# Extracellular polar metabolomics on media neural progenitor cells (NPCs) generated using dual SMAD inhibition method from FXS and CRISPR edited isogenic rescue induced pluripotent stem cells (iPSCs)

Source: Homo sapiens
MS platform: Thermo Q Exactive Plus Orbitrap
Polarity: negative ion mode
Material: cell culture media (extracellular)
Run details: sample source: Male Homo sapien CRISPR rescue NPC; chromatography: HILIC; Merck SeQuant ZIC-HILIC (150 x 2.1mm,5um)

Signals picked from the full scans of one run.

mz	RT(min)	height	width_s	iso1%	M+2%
165.066	11.69	8.3e4	71	-	-
176.082	11.69	8.2e4	33	-	-
108.032	11.69	8.2e4	26	-	-
115.029	11.69	8.1e4	16	-	-
188.093	11.69	8.0e4	54	-	-
123.030	11.69	8.0e4	27	-	-
189.041	11.69	7.9e4	13	-	-
94.040	11.69	7.9e4	12	-	-
136.014	11.69	7.9e4	6	-	-
141.066	11.69	7.3e4	55	-	-
215.093	11.69	7.2e4	30	-	-
79.029	11.69	7.2e4	27	-	-
149.054	11.69	7.0e4	38	-	-
155.045	11.69	6.7e4	29	-	-
218.104	11.69	6.2e4	19	-	-
257.116	11.69	6.1e4	49	-	-
174.041	11.69	6.0e4	10	-	-
182.056	11.69	6.0e4	9	-	-
201.089	11.69	6.0e4	14	-	-
207.088	11.69	6.0e4	9	-	-
229.073	11.69	5.7e4	30	-	-
154.050	11.72	6.2e4	22	-	-
94.992	11.77	3.9e5	9	-	-
94.003	11.77	1.9e5	27	-	-
76.003	11.77	1.4e5	19	-	-
115.014	11.77	8.9e4	19	-	-
97.003	11.77	7.4e4	9	-	-
141.030	11.77	7.1e4	22	-	-
168.041	11.77	6.0e4	6	-	-
172.969	11.79	1.3e5	6	-	-
172.950	11.79	1.2e5	13	-	-
312.850	11.82	1.0e5	16	-	-
320.851	11.82	5.6e4	17	-	-
234.872	11.82	2.9e5	17	-	-
317.849	11.82	7.3e4	16	-	-
237.871	11.84	3.2e5	16	-	-
318.848	11.84	1.8e5	18	-	-
239.871	11.84	1.8e5	17	-	-
315.849	11.84	1.0e5	13	-	-
120.971	11.84	5.7e4	12	-	-
